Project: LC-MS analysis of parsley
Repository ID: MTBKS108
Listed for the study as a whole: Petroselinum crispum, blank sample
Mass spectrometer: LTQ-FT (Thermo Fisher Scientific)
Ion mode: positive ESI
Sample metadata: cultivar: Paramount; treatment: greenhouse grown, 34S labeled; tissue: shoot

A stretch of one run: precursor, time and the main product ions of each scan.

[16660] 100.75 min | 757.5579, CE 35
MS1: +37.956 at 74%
peak	m/z	RelativeIntensity
1	361.4310	0.60
2	401.1696	0.54
3	419.3691	0.42
4	496.3694	0.81
5	505.1083	0.28
6	530.0574	0.59
7	532.8976	0.77
8	583.5290	0.27
9	596.4651	0.35
10	611.6435	0.64
11	669.3598	0.64
12	697.2723	0.50
13	739.6661	0.79
14	742.6516	1.00

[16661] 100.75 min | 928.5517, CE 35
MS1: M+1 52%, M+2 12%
peak	m/z	RelativeIntensity
1	263.9692	0.49
2	265.8762	0.58
3	278.8170	0.49
4	279.7939	0.92
5	282.2057	0.59
6	294.7643	0.53
7	295.8334	0.64
8	309.9211	0.65
9	323.1698	0.70
10	369.1124	0.53
11	587.2665	0.50
12	651.4421	0.61
13	821.9136	1.00
14	841.7213	0.58

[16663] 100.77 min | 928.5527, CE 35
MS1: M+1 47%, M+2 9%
peak	m/z	RelativeIntensity
1	263.1477	0.37
2	279.1402	0.94
3	295.1053	0.79
4	309.0410	0.69
5	323.0326	0.72
6	435.0638	0.60
7	683.6093	0.53
8	789.0328	0.47
9	910.7525	1.00

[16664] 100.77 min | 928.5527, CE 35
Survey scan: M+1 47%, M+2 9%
peak	m/z	RelativeIntensity
1	262.9187	0.47
2	265.1389	0.73
3	278.9792	0.88
4	309.0843	0.97
5	322.9627	0.79
6	346.6937	0.53
7	355.3002	0.52
8	367.0640	1.00
9	412.8376	0.34
10	489.2256	0.87
11	498.8817	0.39
12	629.3406	0.52
13	650.1000	0.43
14	827.7700	0.50

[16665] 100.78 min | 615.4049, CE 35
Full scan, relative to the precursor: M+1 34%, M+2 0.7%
peak	m/z	RelativeIntensity
1	277.0505	0.27
2	308.9002	0.30
3	390.4409	0.74
4	492.0963	0.38
5	504.7017	0.46
6	512.5568	0.17
7	554.5334	0.15
8	558.4666	0.48
9	586.6685	0.50
10	598.4438	1.00

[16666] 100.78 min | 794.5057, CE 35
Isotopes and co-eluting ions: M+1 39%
peak	m/z	RelativeIntensity
1	341.1728	0.33
2	398.1296	0.28
3	493.4210	1.00
4	527.4291	0.29
5	531.7441	0.44
6	605.2209	0.40
7	679.3223	0.22
8	689.6149	0.42
9	697.5308	0.20
10	733.2827	0.69
11	735.4062	0.30
12	747.5213	0.37
13	765.4044	0.42
14	777.5618	0.73

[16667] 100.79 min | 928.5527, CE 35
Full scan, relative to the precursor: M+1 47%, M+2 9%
peak	m/z	RelativeIntensity
1	265.0531	0.43
2	265.9083	0.39
3	267.1091	0.53
4	280.0171	0.39
5	307.0361	0.78
6	309.2291	0.56
7	310.1979	0.91
8	367.2787	0.84
9	369.1926	1.00
10	382.3498	0.69
11	455.1203	0.44
12	651.2424	0.84
13	902.5394	0.46
14	912.7523	0.55

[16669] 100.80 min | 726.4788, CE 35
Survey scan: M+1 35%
peak	m/z	RelativeIntensity
1	217.1958	0.25
2	342.7063	0.31
3	361.2395	0.22
4	469.3994	0.27
5	529.7422	0.27
6	530.4666	0.43
7	562.3998	1.00
8	583.5850	0.36
9	592.4258	0.34
10	652.5889	0.37
11	658.0745	0.36
12	666.3343	0.22
13	708.0132	0.75
14	709.0261	0.41

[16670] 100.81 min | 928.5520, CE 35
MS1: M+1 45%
peak	m/z	RelativeIntensity
1	260.9104	0.23
2	263.0651	0.40
3	264.2122	0.68
4	278.7865	0.30
5	295.9890	0.27
6	353.2515	0.51
7	367.1104	1.00
8	368.0692	0.32
9	395.0028	0.31
10	422.3847	0.27
11	476.2434	0.23
12	479.1902	0.34
13	630.8249	0.25
14	871.2458	0.26

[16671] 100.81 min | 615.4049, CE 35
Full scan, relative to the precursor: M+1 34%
peak	m/z	RelativeIntensity
1	304.0916	0.17
2	349.1456	0.45
3	392.3452	0.13
4	422.4465	0.14
5	444.4801	0.23
6	500.0220	0.15
7	506.4600	0.30
8	511.2568	0.71
9	543.3828	0.22
10	557.2891	0.31
11	558.2857	0.74
12	588.6225	0.17
13	597.5330	1.00
14	598.4641	0.78

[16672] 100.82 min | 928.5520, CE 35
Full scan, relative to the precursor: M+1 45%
peak	m/z	RelativeIntensity
1	311.1711	0.75
2	325.2057	0.48
3	349.1963	0.50
4	367.0434	0.92
5	489.5184	0.45
6	498.8433	0.66
7	501.1113	0.41
8	519.4307	0.43
9	679.2332	0.56
10	690.0804	0.54
11	750.5132	0.72
12	870.7560	0.47
13	911.9184	1.00
14	912.5918	0.96

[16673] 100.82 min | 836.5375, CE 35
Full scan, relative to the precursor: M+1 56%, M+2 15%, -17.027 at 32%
peak	m/z	RelativeIntensity
1	262.1458	0.70
2	313.3884	0.51
3	335.2894	0.40
4	540.7800	0.13
5	541.4341	0.24
6	563.3348	0.32
7	573.4493	0.83
8	574.5455	0.13
9	591.2363	0.73
10	783.4047	0.17
11	800.5583	0.14
12	801.3591	0.40
13	818.2488	0.29
14	819.2515	1.00

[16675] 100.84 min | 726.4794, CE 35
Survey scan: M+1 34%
peak	m/z	RelativeIntensity
1	369.3561	0.39
2	430.5059	0.37
3	445.2095	0.43
4	493.2409	0.37
5	532.2722	0.41
6	536.1112	0.46
7	561.5329	1.00
8	624.1540	0.42
9	648.7078	0.53
10	666.3240	0.93
11	672.8088	0.44
12	679.3994	0.71
13	689.2440	0.46
14	707.6786	0.52

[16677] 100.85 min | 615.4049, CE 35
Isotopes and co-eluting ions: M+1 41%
peak	m/z	RelativeIntensity
1	287.0943	0.12
2	335.2419	0.31
3	356.0953	0.13
4	380.1644	0.21
5	415.3319	0.16
6	442.3052	0.27
7	464.3135	0.18
8	476.1703	0.16
9	484.8934	0.15
10	497.5389	0.09
11	525.3522	0.31
12	554.7638	0.22
13	558.3464	0.31
14	598.5748	1.00

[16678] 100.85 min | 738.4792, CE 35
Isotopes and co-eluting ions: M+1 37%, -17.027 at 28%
peak	m/z	RelativeIntensity
1	398.2359	0.97
2	547.4045	0.67
3	572.5270	0.64
4	641.7969	0.31
5	719.5645	0.77
6	720.3845	1.00

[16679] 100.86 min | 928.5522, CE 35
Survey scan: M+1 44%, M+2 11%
peak	m/z	RelativeIntensity
1	263.2125	0.20
2	265.1560	0.22
3	310.0884	0.51
4	311.0954	0.26
5	333.9730	0.25
6	542.9565	0.19
7	668.8546	0.19
8	699.3624	0.23
9	796.5717	0.18
10	806.8906	0.24
11	817.2443	0.33
12	838.4466	0.26
13	894.4488	0.43
14	912.5440	1.00

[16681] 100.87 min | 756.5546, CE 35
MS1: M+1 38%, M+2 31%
peak	m/z	RelativeIntensity
1	478.2028	0.40
2	478.8552	0.13
3	496.2988	0.46
4	500.3840	1.00
5	530.4858	0.50
6	531.4891	0.15
7	564.1896	0.14
8	573.5292	0.18
9	599.3504	0.16
10	643.5743	0.48
11	644.5245	0.34
12	652.4180	0.14
13	672.3492	0.18
14	728.5660	0.14

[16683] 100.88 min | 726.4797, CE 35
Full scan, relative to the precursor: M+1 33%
peak	m/z	RelativeIntensity
1	311.3695	0.55
2	382.6863	0.37
3	392.9650	0.54
4	560.2099	0.43
5	561.9998	0.70
6	641.1894	0.57
7	665.6550	1.00
8	667.3764	0.60
9	676.5784	0.58
10	681.2330	0.36
11	690.5965	0.99
12	708.5035	0.46
13	709.7184	0.66
14	711.2882	0.37

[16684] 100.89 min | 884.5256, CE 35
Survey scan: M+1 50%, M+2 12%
peak	m/z	RelativeIntensity
1	251.0117	0.17
2	263.0831	0.41
3	265.2125	0.15
4	279.0730	0.21
5	295.1617	0.16
6	309.0829	0.39
7	323.0760	0.19
8	366.9670	0.18
9	410.9923	0.20
10	588.2064	0.22
11	627.2991	0.22
12	659.3753	0.44
13	660.5746	0.17
14	750.2045	1.00

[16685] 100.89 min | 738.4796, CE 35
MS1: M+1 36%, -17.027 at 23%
peak	m/z	RelativeIntensity
1	310.0424	0.37
2	409.3577	0.37
3	471.4791	0.58
4	487.3188	0.58
5	489.6520	0.99
6	497.2664	0.55
7	529.4965	0.37
8	630.3939	0.51
9	638.6724	0.41
10	660.4289	0.62
11	694.9482	0.69
12	722.3816	1.00

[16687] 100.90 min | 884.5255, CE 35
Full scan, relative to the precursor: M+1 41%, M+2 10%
peak	m/z	RelativeIntensity
1	251.1508	0.33
2	262.8928	1.00
3	265.0022	0.43
4	278.9915	0.64
5	307.0064	0.25
6	309.2535	0.52
7	323.0762	0.33
8	350.7619	0.37
9	366.9102	0.58
10	448.4142	0.25
11	588.3303	0.46
12	659.4136	0.84
13	749.9210	0.76
14	750.6134	0.24

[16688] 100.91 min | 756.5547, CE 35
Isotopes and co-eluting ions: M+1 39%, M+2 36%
peak	m/z	RelativeIntensity
1	231.1824	0.08
2	269.1750	0.11
3	348.9009	0.12
4	366.1771	0.16
5	478.4679	0.11
6	491.2976	0.14
7	494.8463	0.16
8	496.5315	0.39
9	500.2103	0.62
10	530.3088	0.29
11	559.6337	0.14
12	643.4919	1.00
13	644.6346	0.59
14	720.4453	0.10

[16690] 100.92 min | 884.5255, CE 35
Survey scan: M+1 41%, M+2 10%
peak	m/z	RelativeIntensity
1	251.1852	0.48
2	252.0125	0.26
3	262.9954	1.00
4	264.0204	0.52
5	265.2346	0.53
6	279.0889	0.64
7	306.9591	0.26
8	309.2971	0.28
9	323.0296	0.76
10	367.0540	0.37
11	454.9434	0.30
12	524.7516	0.27
13	607.3687	0.26
14	659.8946	0.37

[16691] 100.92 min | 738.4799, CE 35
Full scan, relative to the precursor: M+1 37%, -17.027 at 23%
peak	m/z	RelativeIntensity
1	473.6789	0.32
2	482.3376	0.68
3	513.3187	0.79
4	520.4724	0.34
5	623.4936	0.32
6	644.5295	0.38
7	649.2621	0.21
8	654.2798	0.40
9	678.3837	0.38
10	680.3005	0.40
11	719.6689	0.57
12	721.0842	1.00

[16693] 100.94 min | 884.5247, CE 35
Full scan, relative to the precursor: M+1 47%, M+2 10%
peak	m/z	RelativeIntensity
1	250.9915	0.28
2	263.0123	1.00
3	264.8803	0.35
4	278.8231	0.65
5	308.8636	0.17
6	323.2348	0.25
7	324.7633	0.17
8	350.6733	0.21
9	366.8921	0.31
10	394.1623	0.17
11	410.8384	0.21
12	454.1395	0.18
13	586.8766	0.15
14	749.9111	0.39

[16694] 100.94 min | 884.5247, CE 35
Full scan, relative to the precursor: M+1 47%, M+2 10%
peak	m/z	RelativeIntensity
1	251.1607	0.26
2	263.0555	1.00
3	265.1005	0.30
4	267.2202	0.19
5	278.7874	0.34
6	280.0286	0.31
7	309.0034	0.37
8	310.1031	0.50
9	322.9725	0.56
10	353.0587	0.21
11	455.2234	0.29
12	456.0892	0.30
13	498.8732	0.25
14	607.2680	0.48

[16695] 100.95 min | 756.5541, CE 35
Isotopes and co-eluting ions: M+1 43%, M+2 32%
peak	m/z	RelativeIntensity
1	285.2786	0.23
2	337.3887	0.13
3	478.5075	0.50
4	495.7870	0.14
5	496.5316	0.53
6	500.4105	1.00
7	599.6182	0.26
8	605.0933	0.27
9	615.4955	0.51
10	621.6245	0.17
11	643.3200	0.64
12	644.5198	0.41
13	709.5790	0.27
14	738.5545	0.26

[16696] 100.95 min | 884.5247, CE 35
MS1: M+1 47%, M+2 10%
peak	m/z	RelativeIntensity
1	251.2055	0.64
2	263.1385	0.59
3	264.1307	0.47
4	264.9907	0.58
5	278.8512	1.00
6	279.8068	0.46
7	309.1016	0.43
8	311.1203	0.33
9	322.9310	0.84
10	352.2239	0.42
11	366.7903	0.45
12	369.1257	0.41
13	724.6778	0.33
14	752.1917	0.60

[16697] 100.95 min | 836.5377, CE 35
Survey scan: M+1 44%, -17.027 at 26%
peak	m/z	RelativeIntensity
1	262.1381	0.69
2	313.3421	0.56
3	317.2462	0.07
4	335.3513	0.42
5	541.3063	0.35
6	563.2601	0.32
7	573.4277	0.87
8	574.5568	0.08
9	591.2947	0.86
10	783.3459	0.14
11	800.7937	0.16
12	801.4838	0.30
13	818.1284	0.21
14	819.2078	1.00

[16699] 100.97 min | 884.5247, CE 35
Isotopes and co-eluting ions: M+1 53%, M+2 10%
peak	m/z	RelativeIntensity
1	251.0314	0.55
2	263.0805	1.00
3	306.7563	0.31
4	308.1713	0.15
5	309.1287	0.47
6	309.9184	0.20
7	323.0482	0.46
8	334.8492	0.14
9	338.9810	0.27
10	351.1781	0.28
11	366.7194	0.16
12	367.3301	0.24
13	411.1075	0.20
14	660.2645	0.30

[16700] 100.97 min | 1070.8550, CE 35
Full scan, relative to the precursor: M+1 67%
peak	m/z	RelativeIntensity
1	419.3622	0.15
2	420.3365	0.02
3	496.3758	1.00
4	497.3799	0.16

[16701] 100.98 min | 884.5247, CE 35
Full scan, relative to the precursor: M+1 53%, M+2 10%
peak	m/z	RelativeIntensity
1	263.1546	0.69
2	264.0017	0.42
3	265.1254	0.84
4	267.0118	0.57
5	279.0157	0.74
6	309.2540	0.41
7	311.1764	1.00
8	323.0716	0.42
9	324.1053	0.55
10	366.9058	0.33
11	412.3234	0.33
12	545.2939	0.37
13	590.2977	0.40
14	751.9797	0.73

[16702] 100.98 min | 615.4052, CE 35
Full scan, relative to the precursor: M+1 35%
peak	m/z	RelativeIntensity
1	207.2425	0.22
2	259.0871	0.17
3	275.0908	0.32
4	277.2982	0.10
5	318.9931	0.12
6	377.2310	0.17
7	447.4127	0.27
8	449.4523	0.22
9	453.4393	0.10
10	460.5618	0.08
11	557.4753	0.10
12	579.4857	0.13
13	597.4138	1.00

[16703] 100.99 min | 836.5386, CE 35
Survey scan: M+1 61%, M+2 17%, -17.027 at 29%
peak	m/z	RelativeIntensity
1	262.1732	1.00
2	313.3369	0.58
3	335.3057	0.44
4	541.3676	0.39
5	563.3755	0.33
6	573.4572	0.86
7	574.4807	0.15
8	591.3416	0.91
9	592.2759	0.13
10	783.5885	0.11
11	800.7521	0.13
12	801.5266	0.28
13	818.5276	0.42
14	819.4147	0.90

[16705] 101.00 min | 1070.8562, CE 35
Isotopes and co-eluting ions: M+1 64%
peak	m/z	RelativeIntensity
1	419.3734	0.15
2	420.3029	0.02
3	496.3755	1.00
4	497.3854	0.18

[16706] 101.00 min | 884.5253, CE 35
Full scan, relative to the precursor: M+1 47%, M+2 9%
peak	m/z	RelativeIntensity
1	253.1328	0.45
2	263.1650	1.00
3	264.9643	0.37
4	279.0317	0.93
5	280.2492	0.53
6	309.0853	0.50
7	310.3083	0.30
8	311.2014	0.50
9	323.1079	0.30
10	350.9797	0.24
11	411.3793	0.27
12	454.9957	0.30
13	724.5827	0.59
14	779.1153	0.32

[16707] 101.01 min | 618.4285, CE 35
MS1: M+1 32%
peak	m/z	RelativeIntensity
1	272.9402	0.25
2	311.2276	0.45
3	335.2280	0.65
4	336.3907	1.00
5	351.9238	0.21
6	378.4446	0.28
7	435.2457	0.43
8	446.6687	0.21
9	472.2037	0.22
10	526.4612	0.28
11	559.2892	0.24
12	599.5255	0.54
13	600.6680	0.53
14	601.3885	0.25

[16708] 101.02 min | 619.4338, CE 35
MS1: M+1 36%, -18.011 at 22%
peak	m/z	RelativeIntensity
1	207.1106	0.21
2	338.3772	0.44
3	352.2723	0.39
4	367.1806	0.23
5	391.4743	0.20
6	413.2676	0.29
7	418.3071	0.49
8	433.4786	0.21
9	519.4343	0.19
10	559.5286	0.39
11	561.5631	1.00
12	563.8353	0.31
13	578.6313	0.29
14	601.3364	0.80

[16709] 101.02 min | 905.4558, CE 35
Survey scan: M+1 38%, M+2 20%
peak	m/z	RelativeIntensity
1	502.5636	0.23
2	523.0988	0.24
3	595.3619	0.24
4	679.5854	0.61
5	741.8701	0.20
6	746.5999	0.52
7	749.6130	0.24
8	756.7336	0.19
9	817.5582	0.24
10	819.5530	0.23
11	841.9125	0.19
12	844.6902	0.21
13	845.7381	0.62
14	887.6603	1.00

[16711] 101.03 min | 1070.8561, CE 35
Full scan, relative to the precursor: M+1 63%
peak	m/z	RelativeIntensity
1	419.3785	0.15
2	420.3741	0.02
3	496.4011	1.00
4	497.4198	0.17

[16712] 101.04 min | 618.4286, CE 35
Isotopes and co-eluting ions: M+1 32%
peak	m/z	RelativeIntensity
1	186.1934	0.09
2	221.0388	0.15
3	265.0321	0.11
4	334.7810	0.17
5	336.3694	0.16
6	352.4286	0.10
7	417.6531	0.12
8	424.4782	0.12
9	438.6891	0.11
10	484.3706	0.23
11	485.5828	0.10
12	526.5010	0.09
13	582.5718	0.13
14	600.5555	1.00

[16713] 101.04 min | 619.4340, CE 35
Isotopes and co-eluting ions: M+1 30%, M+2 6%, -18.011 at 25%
peak	m/z	RelativeIntensity
1	191.1272	0.07
2	277.1551	0.07
3	337.7641	0.09
4	352.3682	0.10
5	353.0734	0.06
6	364.3893	0.18
7	377.0417	0.08
8	437.5371	0.16
9	487.3320	0.11
10	515.5571	0.06
11	557.0646	0.06
12	559.2543	0.14
13	583.6304	0.09
14	601.4537	1.00

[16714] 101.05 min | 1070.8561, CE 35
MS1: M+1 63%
peak	m/z	RelativeIntensity
1	419.2931	0.16
2	420.3548	0.11
3	421.3764	0.02
4	496.3923	1.00
5	497.4377	0.87
6	498.4008	0.15

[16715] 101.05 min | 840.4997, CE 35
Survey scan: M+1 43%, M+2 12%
peak	m/z	RelativeIntensity
1	251.0757	0.30
2	263.0920	0.58
3	265.0987	0.19
4	279.0254	0.24
5	308.7054	0.18
6	323.0384	0.27
7	351.0875	0.16
8	364.9369	0.18
9	366.9768	0.21
10	450.8735	0.16
11	613.6172	1.00
12	614.6317	0.32
13	821.5004	0.22
14	822.2870	0.26

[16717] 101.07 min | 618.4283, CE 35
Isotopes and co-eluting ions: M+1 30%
peak	m/z	RelativeIntensity
1	225.2705	0.13
2	234.1826	0.09
3	236.2535	0.11
4	309.7609	0.11
5	336.2706	0.24
6	352.1387	0.09
7	395.3011	0.11
8	418.3381	0.16
9	419.3919	0.17
10	432.1143	0.22
11	462.4022	0.11
12	534.8134	0.11
13	576.7206	0.11
14	600.5768	1.00

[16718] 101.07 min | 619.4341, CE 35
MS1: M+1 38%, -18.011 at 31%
peak	m/z	RelativeIntensity
1	240.0624	0.12
2	309.3843	0.14
3	335.1586	0.16
4	422.2930	0.15
5	437.3604	0.25
6	445.3224	0.20
7	478.7559	0.12
8	503.3656	0.13
9	559.4111	0.31
10	561.6226	0.24
11	573.5186	0.26
12	583.2813	0.22
13	587.1970	0.14
14	601.4793	1.00

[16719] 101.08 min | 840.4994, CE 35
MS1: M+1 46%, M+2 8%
peak	m/z	RelativeIntensity
1	251.0037	0.53
2	263.0943	0.95
3	264.9083	0.27
4	278.9135	0.61
5	294.8992	0.19
6	308.9544	0.46
7	322.8705	0.48
8	351.1674	0.20
9	411.0773	0.20
10	601.3740	0.28
11	613.4664	1.00
12	614.4990	0.37
13	733.6682	0.27
14	822.2372	0.19

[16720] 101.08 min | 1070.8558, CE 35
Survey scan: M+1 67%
peak	m/z	RelativeIntensity
1	419.4444	0.16
2	420.3547	0.08
3	421.3443	0.03
4	496.3958	1.00
5	497.4380	0.86
6	498.4132	0.16

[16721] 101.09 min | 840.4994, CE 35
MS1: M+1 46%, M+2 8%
peak	m/z	RelativeIntensity
1	251.0300	0.42
2	262.9753	0.70
3	264.0359	0.19
4	264.9864	0.33
5	266.1301	0.13
6	278.9402	0.33
7	294.9240	0.11
8	309.0779	0.22
9	322.9518	0.33
10	366.9785	0.11
11	411.1213	0.13
12	613.5245	1.00
13	614.6761	0.11
14	734.0135	0.10

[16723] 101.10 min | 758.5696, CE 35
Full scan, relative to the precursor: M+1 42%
peak	m/z	RelativeIntensity
1	407.3207	0.05
2	478.5023	0.28
3	479.2957	0.09
4	496.3239	1.00
5	496.9264	0.03
6	498.5371	0.06
7	502.5945	0.58
8	520.4059	0.05
9	537.2350	0.03
10	564.8198	0.04
11	614.2150	0.07
12	695.5774	0.06
13	697.7202	0.13

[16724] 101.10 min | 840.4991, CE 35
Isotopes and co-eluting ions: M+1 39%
peak	m/z	RelativeIntensity
1	251.0560	0.73
2	263.1378	1.00
3	264.9604	0.42
4	278.8924	0.61
5	295.0336	0.33
6	307.0269	0.41
7	309.1842	0.61
8	323.0256	0.46
9	350.7103	0.21
10	366.9459	0.39
11	411.1188	0.21
12	455.1020	0.18
13	561.2480	0.15
14	613.5879	0.65

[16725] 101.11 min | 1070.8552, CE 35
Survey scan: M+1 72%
peak	m/z	RelativeIntensity
1	419.4332	0.16
2	496.3573	1.00
3	497.3952	0.05

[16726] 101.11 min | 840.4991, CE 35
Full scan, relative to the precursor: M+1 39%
peak	m/z	RelativeIntensity
1	250.9466	0.54
2	263.0655	1.00
3	264.1082	0.38
4	265.0562	0.38
5	279.0161	0.44
6	295.0590	0.27
7	307.1072	0.19
8	309.0662	0.45
9	323.0098	0.20
10	350.8019	0.25
11	352.0699	0.19
12	366.9827	0.25
13	410.7814	0.20
14	613.6228	0.89

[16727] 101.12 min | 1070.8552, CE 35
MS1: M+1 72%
peak	m/z	RelativeIntensity
1	419.3294	0.16
2	420.3480	0.11
3	421.3529	0.03
4	496.3937	1.00
5	497.4012	0.88
6	498.4151	0.19

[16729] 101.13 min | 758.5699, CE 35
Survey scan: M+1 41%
peak	m/z	RelativeIntensity
1	478.3019	0.74
2	496.3715	0.86
3	502.4550	1.00
4	520.5215	0.11
5	613.3123	0.06
6	645.6161	0.08
7	656.7034	0.08
8	722.5139	0.13
9	726.4887	0.07

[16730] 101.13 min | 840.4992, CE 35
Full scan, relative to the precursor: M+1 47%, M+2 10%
peak	m/z	RelativeIntensity
1	251.1075	0.55
2	252.1953	0.19
3	261.1650	0.16
4	263.0719	1.00
5	265.0455	0.41
6	278.9590	0.67
7	294.9193	0.25
8	306.8189	0.39
9	309.1171	0.38
10	323.0792	0.36
11	351.0014	0.25
12	367.0195	0.28
13	603.3270	0.18
14	613.4848	0.78

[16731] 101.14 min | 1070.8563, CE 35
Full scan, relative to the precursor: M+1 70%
peak	m/z	RelativeIntensity
1	419.3416	0.15
2	496.4193	1.00
3	497.3712	0.05

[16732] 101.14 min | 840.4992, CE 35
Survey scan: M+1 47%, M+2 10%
peak	m/z	RelativeIntensity
1	251.1494	0.61
2	263.1425	0.71
3	264.8865	0.70
4	265.9749	0.37
5	279.0833	0.61
6	279.9127	0.35
7	309.0752	0.73
8	322.9247	0.37
9	353.0692	0.36
10	354.3704	0.30
11	367.0570	0.46
12	613.6996	0.59
13	614.5105	1.00
14	615.1941	0.35

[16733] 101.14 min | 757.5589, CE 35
peak	m/z	RelativeIntensity
1	237.0174	0.52
2	497.5978	0.84
3	513.3564	0.82
4	567.4579	0.63
5	568.4573	0.33
6	607.3455	0.38
7	611.4067	1.00
8	612.8000	0.91
9	645.5304	0.76
10	697.7574	0.32
11	725.2007	0.56
12	738.6230	0.30
13	739.3200	0.84
14	739.9672	0.26

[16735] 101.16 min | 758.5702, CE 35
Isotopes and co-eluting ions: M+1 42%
peak	m/z	RelativeIntensity
1	248.0113	0.05
2	289.9846	0.05
3	371.3837	0.08
4	443.3970	0.05
5	449.4621	0.08
6	465.1260	0.05
7	478.5035	0.53
8	483.1282	0.07
9	496.3494	0.81
10	502.4173	1.00
11	575.7004	0.21
12	593.2639	0.11
13	654.1907	0.14
14	697.3366	0.04

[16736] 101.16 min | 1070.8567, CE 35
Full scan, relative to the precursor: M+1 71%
peak	m/z	RelativeIntensity
1	419.3481	0.16
2	496.3654	1.00
3	497.3901	0.04

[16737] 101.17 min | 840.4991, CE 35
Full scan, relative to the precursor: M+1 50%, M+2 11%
peak	m/z	RelativeIntensity
1	251.0916	0.36
2	251.9700	0.20
3	253.1190	0.46
4	263.0418	0.65
5	265.1499	0.60
6	266.9483	0.17
7	278.9687	0.78
8	279.9800	0.32
9	310.1173	0.33
10	311.2652	0.44
11	322.9086	0.34
12	352.7123	0.39
13	603.8668	0.18
14	614.5507	1.00

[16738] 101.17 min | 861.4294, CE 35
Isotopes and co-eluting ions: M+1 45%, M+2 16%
peak	m/z	RelativeIntensity
1	261.9868	0.20
2	286.0084	0.21
3	441.1703	0.19
4	478.4249	0.22
5	567.5093	0.16
6	603.8171	0.25
7	617.6326	0.23
8	618.6547	0.28
9	632.4839	1.00
10	633.6182	0.53
11	660.2184	0.24
12	800.8088	0.25
13	816.6416	0.32
14	842.7757	0.29

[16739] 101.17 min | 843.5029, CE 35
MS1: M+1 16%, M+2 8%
peak	m/z	RelativeIntensity
1	251.0729	0.40
2	252.0624	0.44
3	263.0506	0.38
4	263.9650	0.36
5	265.1569	0.70
6	266.2267	0.33
7	309.0141	0.35
8	411.8851	0.31
9	412.7642	0.67
10	519.3123	0.51
11	565.2718	0.53
12	614.1602	0.38
13	615.4891	1.00
14	825.3123	0.38

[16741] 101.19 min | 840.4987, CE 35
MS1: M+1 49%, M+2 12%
peak	m/z	RelativeIntensity
1	251.1327	0.51
2	251.8784	0.53
3	252.9158	0.43
4	262.9138	0.59
5	264.1674	0.85
6	265.0478	1.00
7	267.0062	0.74
8	279.3111	0.60
9	295.9622	0.38
10	306.9948	0.42
11	311.0723	0.39
12	350.7449	0.48
13	367.0038	0.46
14	614.5162	1.00

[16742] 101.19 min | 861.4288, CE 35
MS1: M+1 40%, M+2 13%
peak	m/z	RelativeIntensity
1	262.1040	0.33
2	502.6098	0.24
3	505.4193	0.21
4	559.1550	0.23
5	561.4236	0.19
6	567.2599	0.16
7	618.7059	0.21
8	632.6094	1.00
9	633.4670	0.23
10	729.1928	0.21
11	758.2614	0.20
12	814.8549	0.23
13	815.4874	0.20
14	843.5472	0.31

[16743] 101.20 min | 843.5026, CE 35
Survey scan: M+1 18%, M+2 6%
peak	m/z	RelativeIntensity
1	253.0470	0.35
2	263.1703	0.26
3	264.2875	0.50
4	265.1333	0.57
5	266.1195	0.50
6	267.1320	0.59
7	309.3464	0.32
8	310.1329	0.26
9	352.1771	0.23
10	353.0418	0.26
11	545.2736	0.25
12	603.5814	0.24
13	615.6359	1.00
14	790.1669	0.25

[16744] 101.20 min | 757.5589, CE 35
peak	m/z	RelativeIntensity
1	505.6093	0.09
2	523.2979	0.23
3	567.4659	1.00
4	593.7309	0.25
5	601.2868	0.09
6	607.7482	0.08
7	609.3048	0.10
8	611.2776	0.39
9	625.5341	0.13
10	651.5395	0.11
11	655.3155	0.43
12	697.7873	0.20
13	725.2386	0.31
14	739.5416	0.58

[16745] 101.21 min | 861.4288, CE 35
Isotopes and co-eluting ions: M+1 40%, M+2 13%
peak	m/z	RelativeIntensity
1	262.1353	0.28
2	583.4621	0.41
3	605.5956	0.36
4	619.4378	0.30
5	633.5591	1.00
6	634.6516	0.56
7	669.6581	0.27
8	741.8816	0.25
9	773.7014	0.34
10	801.7639	0.42
11	804.4717	0.23
12	843.5375	0.98
13	844.5251	0.43
14	845.7348	0.24

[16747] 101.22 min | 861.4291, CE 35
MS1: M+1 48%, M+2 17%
peak	m/z	RelativeIntensity
1	500.2238	0.24
2	511.4851	0.36
3	565.9861	0.36
4	583.3758	0.26
5	591.5294	0.25
6	599.5984	0.41
7	618.5508	0.30
8	632.6732	1.00
9	661.6724	0.31
10	675.6565	0.39
11	678.9341	0.29
12	816.3960	0.23
13	842.5451	0.26
14	843.6651	0.53

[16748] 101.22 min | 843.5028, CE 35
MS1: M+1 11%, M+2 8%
peak	m/z	RelativeIntensity
1	253.0796	0.81
2	264.1516	0.44
3	265.0997	1.00
4	266.1279	0.25
5	267.0477	0.33
6	268.0546	0.25
7	278.9473	0.35
8	280.1569	0.48
9	296.1505	0.26
10	309.1185	0.22
11	323.1321	0.31
12	519.4986	0.21
13	615.4108	0.51
14	617.4351	0.33

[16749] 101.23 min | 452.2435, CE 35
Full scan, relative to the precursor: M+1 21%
peak	m/z	RelativeIntensity
1	132.0918	0.20
2	159.0300	0.42
3	187.2022	0.20
4	201.8498	0.13
5	265.1323	0.16
6	306.1655	0.17
7	310.2874	0.16
8	312.3611	0.19
9	358.6909	0.24
10	374.4612	0.23
11	416.4750	0.13
12	420.7903	0.16
13	423.9106	0.22
14	434.3956	1.00

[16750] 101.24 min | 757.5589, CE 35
peak	m/z	RelativeIntensity
1	438.8754	0.07
2	465.3641	0.07
3	476.2133	0.14
4	491.1037	0.14
5	523.3282	0.10
6	549.4398	0.21
7	567.3564	1.00
8	568.3221	0.08
9	607.4632	0.15
10	623.6487	0.14
11	631.7750	0.10
12	655.5558	0.10
13	699.6866	0.09
14	739.7968	0.16

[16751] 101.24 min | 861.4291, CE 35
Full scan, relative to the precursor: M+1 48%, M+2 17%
peak	m/z	RelativeIntensity
1	560.0433	0.35
2	604.4342	0.44
3	618.1583	0.37
4	632.6016	0.70
5	633.5723	1.00
6	634.5911	0.39
7	689.6576	0.73
8	699.6271	0.53
9	731.7555	0.41
10	773.5617	0.44
11	781.9935	0.36
12	797.7130	0.39
13	843.2100	0.47
14	844.3774	0.72

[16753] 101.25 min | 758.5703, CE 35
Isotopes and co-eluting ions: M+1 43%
peak	m/z	RelativeIntensity
1	478.2285	0.87
2	480.8964	0.45
3	496.3192	0.59
4	497.4185	0.87
5	498.4736	1.00
6	502.4902	0.66
7	503.4590	0.97
8	534.6499	0.35
9	700.7109	0.54
10	701.5307	0.46
11	702.3317	0.99
12	727.0944	0.37
13	728.4421	0.60
14	742.7808	0.80

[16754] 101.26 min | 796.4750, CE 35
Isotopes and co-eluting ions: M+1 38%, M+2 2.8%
peak	m/z	RelativeIntensity
1	221.1340	0.06
2	234.7570	0.10
3	236.8307	0.06
4	251.0067	0.30
5	263.0620	0.30
6	264.7999	0.13
7	278.9366	0.16
8	295.1164	0.08
9	322.8919	0.06
10	367.2844	0.08
11	521.5427	0.07
12	722.0942	0.09
13	737.2816	1.00
14	780.5926	0.05

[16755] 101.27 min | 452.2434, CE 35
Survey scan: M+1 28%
peak	m/z	RelativeIntensity
1	151.9788	0.26
2	229.0572	0.25
3	243.1339	0.17
4	255.9299	0.25
5	281.9893	0.38
6	301.3249	0.17
7	317.1268	0.33
8	364.1340	0.62
9	390.3297	0.31
10	394.0142	0.16
11	407.3627	0.81
12	433.3088	0.65
13	434.2069	1.00
14	434.8578	0.19

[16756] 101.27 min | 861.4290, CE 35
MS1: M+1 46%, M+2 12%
peak	m/z	RelativeIntensity
1	243.9909	0.31
2	262.0768	0.38
3	403.2082	0.30
4	502.4329	0.37
5	514.2379	0.24
6	634.7662	0.26
7	689.0173	0.35
8	692.4764	0.35
9	801.6130	0.34
10	815.0811	0.28
11	843.2269	0.36
12	843.9208	1.00
13	844.6202	0.47
14	845.3439	0.49

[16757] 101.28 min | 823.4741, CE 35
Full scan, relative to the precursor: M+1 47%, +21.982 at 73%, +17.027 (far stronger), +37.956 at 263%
peak	m/z	RelativeIntensity
1	319.2445	0.43
2	493.4063	0.44
3	503.5472	0.33
4	633.3475	0.71
5	640.4312	0.65
6	643.2150	0.63
7	647.1954	0.32
8	657.0128	0.44
9	661.1902	1.00
10	688.0162	0.38
11	709.0976	0.34
12	751.6266	0.53
13	755.9893	0.37
14	804.8901	0.63

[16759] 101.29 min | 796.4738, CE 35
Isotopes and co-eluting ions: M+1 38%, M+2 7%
peak	m/z	RelativeIntensity
1	235.0265	0.47
2	251.1414	0.84
3	263.1244	1.00
4	265.0695	0.39
5	279.0075	0.41
6	307.0673	0.16
7	309.1684	0.19
8	322.9229	0.35
9	351.0499	0.26
10	366.9941	0.20
11	411.0609	0.09
12	451.1201	0.19
13	598.5461	0.14
14	737.4281	0.74

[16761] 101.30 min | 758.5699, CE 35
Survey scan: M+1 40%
peak	m/z	RelativeIntensity
1	303.3223	0.31
2	353.0695	0.20
3	455.3622	0.21
4	478.3830	0.44
5	497.3872	0.50
6	503.4725	0.90
7	504.4778	0.31
8	523.9487	0.21
9	525.5089	0.17
10	564.2453	0.21
11	615.8925	0.19
12	700.6567	0.34
13	728.3343	0.16
14	742.6284	1.00

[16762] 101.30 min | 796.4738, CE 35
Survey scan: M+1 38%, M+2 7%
peak	m/z	RelativeIntensity
1	235.0059	0.69
2	251.0363	0.95
3	263.0342	1.00
4	264.1232	0.26
5	265.0062	0.41
6	278.8673	0.57
7	295.0269	0.19
8	306.6675	0.25
9	309.1581	0.21
10	323.0239	0.32
11	350.8091	0.21
12	366.9877	0.25
13	737.3630	0.40
14	738.4779	0.25

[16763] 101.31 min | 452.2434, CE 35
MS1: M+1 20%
peak	m/z	RelativeIntensity
1	135.0248	0.31
2	284.3483	0.09
3	301.0603	0.49
4	322.0712	0.09
5	338.2109	0.10
6	366.1921	0.17
7	378.3804	0.11
8	394.3537	0.19
9	415.4696	0.13
10	421.1898	0.46
11	433.2756	0.11
12	434.3462	1.00
13	435.3160	0.26
14	437.2703	0.15

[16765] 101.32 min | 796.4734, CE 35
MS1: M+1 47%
peak	m/z	RelativeIntensity
1	235.1200	0.41
2	251.0681	0.75
3	263.0869	1.00
4	264.9341	0.28
5	279.0597	0.26
6	294.9398	0.15
7	306.8639	0.25
8	308.9941	0.26
9	323.1086	0.25
10	350.9771	0.09
11	367.1141	0.25
12	411.0483	0.10
13	737.5438	0.39
14	777.6550	0.08

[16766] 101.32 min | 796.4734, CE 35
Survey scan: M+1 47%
peak	m/z	RelativeIntensity
1	234.9606	0.36
2	251.0136	0.65
3	252.1258	0.15
4	263.0309	1.00
5	264.0431	0.18
6	265.0215	0.33
7	278.9651	0.38
8	295.0231	0.26
9	306.9991	0.16
10	309.1445	0.20
11	323.1068	0.23
12	366.9577	0.28
13	411.1552	0.15
14	737.5687	0.36

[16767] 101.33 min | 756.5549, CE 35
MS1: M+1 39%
peak	m/z	RelativeIntensity
1	307.1508	0.13
2	437.1423	0.15
3	443.3569	0.13
4	451.0676	0.16
5	478.4783	0.28
6	496.4255	0.71
7	500.3557	0.57
8	523.4440	0.76
9	553.3728	0.11
10	584.9759	0.13
11	615.7822	0.19
12	643.6609	1.00
13	644.5984	0.80
14	738.2296	0.17

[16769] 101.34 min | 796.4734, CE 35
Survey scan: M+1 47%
peak	m/z	RelativeIntensity
1	234.9969	0.38
2	236.1164	0.54
3	251.1601	0.55
4	252.0951	0.59
5	253.1459	0.40
6	263.0421	1.00
7	263.9802	0.54
8	264.9993	0.82
9	306.9487	0.27
10	307.7754	0.29
11	308.8030	0.27
12	353.1857	0.20
13	368.1632	0.38
14	738.3284	0.41

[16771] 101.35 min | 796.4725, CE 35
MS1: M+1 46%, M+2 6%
peak	m/z	RelativeIntensity
1	235.1027	0.50
2	251.0149	0.98
3	263.1141	1.00
4	264.1607	0.16
5	265.0907	0.37
6	278.8968	0.47
7	294.9387	0.16
8	306.9927	0.20
9	309.0211	0.27
10	323.1200	0.36
11	350.8281	0.21
12	367.0051	0.36
13	411.1584	0.24
14	737.4827	0.29

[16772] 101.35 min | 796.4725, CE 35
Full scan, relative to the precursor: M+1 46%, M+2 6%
peak	m/z	RelativeIntensity
1	234.9711	0.63
2	251.0948	1.00
3	252.0537	0.55
4	253.0124	0.36
5	263.1198	0.50
6	263.9792	0.54
7	265.1766	0.56
8	278.9734	0.57
9	279.9020	0.34
10	295.1709	0.34
11	307.0702	0.36
12	308.8528	0.34
13	351.0404	0.53
14	411.2107	0.33

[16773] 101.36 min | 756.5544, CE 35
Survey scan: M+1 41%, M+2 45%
peak	m/z	RelativeIntensity
1	349.3745	0.16
2	478.7460	0.84
3	479.5237	0.11
4	496.3234	0.42
5	500.3870	1.00
6	523.3806	0.69
7	534.2213	0.12
8	557.4833	0.19
9	563.3613	0.16
10	573.6738	0.28
11	643.4980	0.31
12	644.5645	0.85
13	738.2517	0.32
14	739.5594	0.16

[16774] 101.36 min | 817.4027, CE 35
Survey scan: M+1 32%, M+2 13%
peak	m/z	RelativeIntensity
1	313.3510	0.81
2	365.2476	0.32
3	447.3525	0.48
4	516.2524	0.32
5	547.3312	0.30
6	561.5977	0.93
7	591.3170	1.00
8	680.9765	0.30
9	699.4121	0.42
10	715.0321	0.44
11	758.4698	0.33
12	770.4277	0.44
13	798.3167	0.68
14	799.5402	0.77
